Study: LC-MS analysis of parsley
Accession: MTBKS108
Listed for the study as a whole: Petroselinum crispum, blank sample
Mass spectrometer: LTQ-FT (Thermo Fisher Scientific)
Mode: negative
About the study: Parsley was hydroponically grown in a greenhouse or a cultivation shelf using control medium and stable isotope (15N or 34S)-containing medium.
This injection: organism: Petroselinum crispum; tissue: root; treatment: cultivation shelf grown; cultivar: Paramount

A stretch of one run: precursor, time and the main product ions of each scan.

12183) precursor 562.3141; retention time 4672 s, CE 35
{269.1949, 436};
{431.3116, 59};
{502.4338, 999};
{516.5302, 42}

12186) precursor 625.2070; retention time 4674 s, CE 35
{487.2466, 999}

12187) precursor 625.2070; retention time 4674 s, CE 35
{487.2557, 794};
{488.2186, 999}

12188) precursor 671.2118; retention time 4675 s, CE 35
{314.2900, 341};
{369.1536, 700};
{415.4261, 344};
{461.3645, 298};
{507.2459, 544};
{533.2838, 768};
{575.5430, 289};
{607.2914, 336};
{608.2095, 299};
{624.9793, 999};
{625.6628, 386};
{635.1156, 290};
{653.1466, 572};
{665.4596, 445}

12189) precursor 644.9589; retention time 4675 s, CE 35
{581.0350, 999}

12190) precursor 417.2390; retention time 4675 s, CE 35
{272.3016, 77};
{373.3226, 53};
{385.2959, 999}

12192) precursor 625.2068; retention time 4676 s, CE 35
{487.2151, 999}

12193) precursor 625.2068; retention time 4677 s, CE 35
{487.2297, 999};
{488.2636, 386}

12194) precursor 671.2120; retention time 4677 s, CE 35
{348.2500, 779};
{469.0742, 442};
{476.3296, 740};
{511.1717, 308};
{515.7034, 999};
{561.3049, 450};
{574.4459, 407};
{576.1564, 297};
{602.3907, 313};
{607.2762, 276};
{611.1697, 560};
{644.8486, 447};
{653.1165, 749};
{653.7862, 917}

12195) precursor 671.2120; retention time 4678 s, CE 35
{201.1559, 180};
{413.3447, 154};
{430.1539, 429};
{535.0991, 132};
{562.3356, 129};
{571.7727, 145};
{582.3063, 138};
{615.8498, 298};
{626.0241, 999};
{627.6161, 260};
{634.2355, 396};
{639.4901, 269};
{653.1976, 115};
{665.4955, 126}

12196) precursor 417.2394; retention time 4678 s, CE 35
{272.1724, 63};
{385.2650, 999}

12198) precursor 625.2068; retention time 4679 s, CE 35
{487.2367, 999}
